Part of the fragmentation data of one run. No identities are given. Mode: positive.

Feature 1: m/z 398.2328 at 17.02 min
95.0639; 10% / 113.9644; 8% / 115.9590; 100% / 116.9642; 12% /
131.9708; 7% / 133.9703; 35% / 168.0012; 11% / 228.9058; 7% /
243.9322; 9% / 246.9222; 9% / 247.9306; 17% / 248.9418; 7% /
270.9758; 8% / 274.9260; 11% / 285.9494; 14% / 295.9777; 9% /
302.0853; 8% / 311.9406; 16% / 316.9798; 15% / 326.9865; 9% /
329.9599; 8% / 331.9494; 13% / 334.9333; 8% / 371.9688; 7% /
373.9662; 8% / 375.9565; 12% / 393.9706; 19% / 395.9705; 9%

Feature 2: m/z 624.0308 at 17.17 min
289.9422; 1% / 331.9524; 2% / 351.9583; 1% / 393.9687; 4% /
413.9750; 2% / 415.9711; 2% / 455.9859; 3% / 457.9809; 1% /
475.9912; 3% / 477.9880; 5% / 540.0045; 12% / 541.0049; 1% /
558.0139; 4% / 622.0285; 100% / 624.0309; 2%

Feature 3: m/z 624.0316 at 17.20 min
331.9532; 2% / 351.9590; 1% / 393.9689; 3% / 413.9757; 2% /
415.9712; 2% / 455.9860; 3% / 475.9919; 3% / 477.9877; 5% /
540.0042; 12% / 541.0052; 2% / 558.0144; 5% / 622.0287; 100% /
624.0306; 2%

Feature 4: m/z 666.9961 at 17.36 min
98.0602; 5% / 217.0800; 5% / 230.1000; 6% / 259.9755; 6% /
280.9353; 5% / 290.0062; 6% / 314.0550; 5% / 331.2163; 6% /
351.9596; 5% / 393.9687; 5% / 439.0432; 5% / 455.9897; 5% /
457.0842; 4% / 476.0521; 5% / 477.2498; 5% / 490.1635; 5% /
519.9924; 4% / 524.1617; 5% / 540.0048; 11% / 540.0906; 5% /
575.3018; 5% / 601.0818; 5% / 602.0225; 10% / 622.0266; 100% /
622.1453; 5% / 623.0259; 22% / 624.0308; 10% / 626.0037; 5%

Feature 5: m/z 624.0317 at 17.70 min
289.9413; 1% / 331.9525; 1% / 351.9590; 1% / 393.9689; 3% /
413.9748; 2% / 415.9710; 2% / 455.9865; 3% / 475.9911; 3% /
477.9876; 5% / 540.0041; 12% / 541.0067; 2% / 558.0142; 4% /
622.0288; 100% / 624.0310; 2%

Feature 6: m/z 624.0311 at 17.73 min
289.9425; 1% / 331.9525; 2% / 351.9592; 1% / 393.9699; 3% /
413.9749; 2% / 415.9719; 2% / 455.9861; 3% / 475.9921; 3% /
477.9878; 5% / 540.0049; 11% / 541.0068; 1% / 558.0142; 4% /
622.0291; 100% / 624.0312; 2%

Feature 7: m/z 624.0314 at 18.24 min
289.9410; 1% / 331.9534; 2% / 351.9588; 1% / 393.9696; 3% /
413.9758; 2% / 415.9710; 2% / 455.9865; 3% / 475.9924; 3% /
477.9879; 5% / 540.0045; 12% / 541.0064; 2% / 558.0148; 4% /
622.0289; 100% / 624.0322; 2%

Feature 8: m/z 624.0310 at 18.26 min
331.9528; 2% / 351.9577; 1% / 393.9695; 3% / 413.9760; 2% /
415.9713; 2% / 455.9857; 3% / 475.9923; 2% / 477.9872; 4% /
540.0044; 12% / 541.0070; 2% / 558.0152; 4% / 622.0287; 100% /
624.0322; 2%

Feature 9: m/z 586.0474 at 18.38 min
99.9907; 10% / 164.9197; 8% / 184.8932; 9% / 189.0927; 9% /
190.8461; 9% / 247.1731; 9% / 259.1782; 9% / 273.1736; 8% /
311.9943; 9% / 332.9329; 8% / 336.0635; 9% / 336.9585; 12% /
337.1064; 9% / 372.1548; 9% / 391.9761; 11% / 393.9784; 8% /
394.0291; 8% / 413.9751; 16% / 417.1733; 8% / 430.0312; 11% /
432.9132; 9% / 442.0263; 12% / 455.9800; 10% / 475.9906; 12% /
477.9755; 8% / 558.0117; 100% / 560.0117; 9% / 586.0461; 21%

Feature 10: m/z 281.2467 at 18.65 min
93.0667; 8% / 105.0684; 8% / 107.0879; 20% / 119.0871; 8% /
121.0256; 24% / 121.1017; 14% / 131.0499; 12% / 135.0831; 12% /
135.1204; 11% / 149.0238; 100% / 150.0258; 40% / 151.0321; 12% /
151.1078; 8% / 154.0394; 10% / 155.0872; 11% / 166.0754; 9% /
167.0333; 8% / 167.1373; 7% / 175.1436; 8% / 177.0798; 8% /
190.8707; 7% / 193.1016; 8% / 196.0892; 9% / 210.1369; 8% /
211.0802; 8% / 217.1239; 7% / 251.1420; 7% / 253.1629; 8%

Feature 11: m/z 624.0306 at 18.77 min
331.9522; 1% / 351.9588; 1% / 393.9683; 3% / 413.9742; 2% /
415.9694; 2% / 455.9846; 3% / 475.9897; 3% / 477.9868; 5% /
540.0035; 11% / 541.0049; 1% / 558.0139; 4% / 622.0282; 100% /
624.0294; 2%

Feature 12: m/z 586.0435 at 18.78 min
150.0246; 9% / 168.0018; 15% / 204.9762; 9% / 240.8797; 8% /
246.9850; 8% / 267.1147; 10% / 271.0908; 8% / 290.9270; 11% /
302.1533; 9% / 303.2219; 10% / 312.0462; 10% / 331.0022; 8% /
352.0297; 8% / 354.9635; 10% / 371.9661; 8% / 389.2095; 10% /
393.9701; 14% / 394.9645; 9% / 413.9752; 9% / 426.3325; 9% /
439.2255; 8% / 455.9805; 9% / 475.9927; 32% / 495.9932; 12% /
558.0110; 100% / 558.1428; 10% / 559.0068; 24% / 586.0432; 65%

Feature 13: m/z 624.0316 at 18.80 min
289.9413; 1% / 331.9519; 2% / 351.9579; 1% / 393.9684; 3% /
413.9742; 2% / 415.9707; 2% / 455.9854; 3% / 475.9911; 3% /
477.9865; 5% / 540.0036; 13% / 541.0052; 2% / 558.0135; 4% /
622.0280; 100% / 624.0300; 2%

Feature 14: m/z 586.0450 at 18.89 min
114.0907; 8% / 147.1173; 7% / 149.1276; 8% / 208.9626; 8% /
256.2696; 11% / 269.9349; 13% / 288.9358; 7% / 289.0452; 8% /
291.1985; 9% / 297.1476; 9% / 300.1774; 8% / 301.1372; 12% /
305.2404; 15% / 319.2278; 8% / 327.2213; 8% / 349.9594; 12% /
376.3186; 7% / 393.9747; 9% / 413.9772; 15% / 433.9760; 10% /
455.9917; 13% / 475.9938; 12% / 493.9937; 10% / 496.0000; 12% /
558.0121; 100% / 558.0934; 8% / 559.0145; 22% / 586.0447; 34%

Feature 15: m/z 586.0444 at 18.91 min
123.0829; 6% / 125.9932; 8% / 127.9935; 8% / 136.0804; 7% /
256.0797; 8% / 269.9336; 7% / 279.1618; 6% / 286.9470; 6% /
287.2366; 9% / 289.2682; 6% / 295.9768; 7% / 301.1376; 25% /
301.2079; 6% / 304.2618; 8% / 309.9525; 6% / 331.1000; 7% /
331.9500; 8% / 351.9628; 8% / 371.9637; 8% / 413.9760; 11% /
455.9854; 17% / 475.9933; 13% / 493.9949; 12% / 496.0023; 13% /
500.4301; 7% / 558.0128; 100% / 559.0187; 24% / 586.0425; 30%

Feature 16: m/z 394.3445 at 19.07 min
107.1034; 4% / 134.0954; 16% / 135.1199; 4% / 137.1329; 4% /
143.0852; 4% / 149.0235; 7% / 150.0257; 6% / 151.0294; 7% /
153.0220; 4% / 170.9901; 4% / 174.9862; 6% / 178.9838; 4% /
183.0676; 4% / 189.0226; 4% / 190.9968; 6% / 198.9987; 4% /
229.1579; 17% / 257.1826; 5% / 322.2488; 6% / 323.2566; 7% /
349.1307; 4% / 349.2321; 4% / 352.3582; 4% / 355.2389; 5% /
381.1501; 4% / 381.6975; 4% / 392.3848; 4% / 394.3438; 100%

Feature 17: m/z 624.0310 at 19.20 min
269.9357; 1% / 331.9528; 2% / 351.9600; 2% / 393.9698; 4% /
413.9763; 2% / 415.9712; 2% / 455.9846; 3% / 475.9912; 3% /
477.9881; 6% / 540.0054; 14% / 541.0054; 2% / 558.0145; 5% /
622.0285; 100% / 624.0332; 2%

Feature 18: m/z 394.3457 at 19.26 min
53.0693; 10% / 107.0460; 10% / 116.9887; 9% / 127.9962; 9% /
134.0933; 30% / 146.0396; 11% / 158.9956; 13% / 170.9911; 16% /
172.9921; 11% / 173.0125; 15% / 175.0071; 11% / 179.0160; 11% /
181.0539; 15% / 191.0440; 9% / 192.0233; 10% / 199.0002; 14% /
201.0458; 11% / 215.0175; 11% / 215.0933; 10% / 219.8741; 9% /
231.1659; 10% / 252.8020; 10% / 306.8617; 10% / 322.2493; 12% /
323.2740; 15% / 347.1853; 17% / 349.1847; 12% / 394.3457; 100%

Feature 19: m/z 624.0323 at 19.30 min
125.9910; 1% / 331.9533; 2% / 351.9596; 1% / 393.9705; 4% /
413.9745; 3% / 415.9718; 2% / 455.9862; 2% / 457.9811; 1% /
475.9919; 4% / 477.9881; 6% / 540.0052; 13% / 541.0062; 1% /
558.0157; 5% / 622.0288; 100% / 624.0317; 2%

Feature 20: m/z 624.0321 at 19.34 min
289.9433; 1% / 331.9525; 2% / 351.9584; 2% / 393.9692; 3% /
413.9754; 2% / 415.9711; 3% / 455.9869; 3% / 475.9904; 3% /
477.9878; 5% / 540.0042; 11% / 541.0051; 2% / 558.0149; 5% /
622.0283; 100% / 624.0325; 3%

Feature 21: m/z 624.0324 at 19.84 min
289.9418; 1% / 331.9534; 2% / 351.9608; 1% / 393.9695; 3% /
413.9762; 2% / 415.9709; 2% / 455.9839; 3% / 475.9921; 3% /
477.9884; 4% / 540.0041; 12% / 541.0064; 1% / 558.0151; 3% /
622.0288; 100% / 624.0320; 2%

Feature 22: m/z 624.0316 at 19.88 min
289.9424; 2% / 331.9531; 2% / 351.9588; 1% / 393.9699; 3% /
413.9753; 2% / 415.9711; 2% / 455.9854; 2% / 475.9918; 3% /
477.9875; 5% / 540.0046; 12% / 541.0059; 2% / 558.0146; 4% /
622.0290; 100% / 624.0319; 2%

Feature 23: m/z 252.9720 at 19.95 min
68.9364; 6% / 95.0905; 7% / 97.9716; 6% / 100.9591; 5% /
105.0725; 6% / 107.9920; 6% / 113.9630; 6% / 115.9630; 100% /
116.9706; 8% / 117.9598; 58% / 119.9546; 10% / 128.9649; 14% /
132.9594; 6% / 133.9741; 18% / 134.9746; 5% / 135.9671; 6% /
136.8354; 8% / 158.9253; 6% / 167.0709; 6% / 179.9695; 8% /
184.9247; 6% / 191.1125; 7% / 191.9185; 5% / 193.9755; 7% /
197.0076; 6% / 211.9504; 6% / 224.8955; 6% / 230.9270; 6%

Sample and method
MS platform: maXis
Run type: blank
Project: Cave Bacteria Metabolic Profiling
Tags: Cave Bacteria
MassIVE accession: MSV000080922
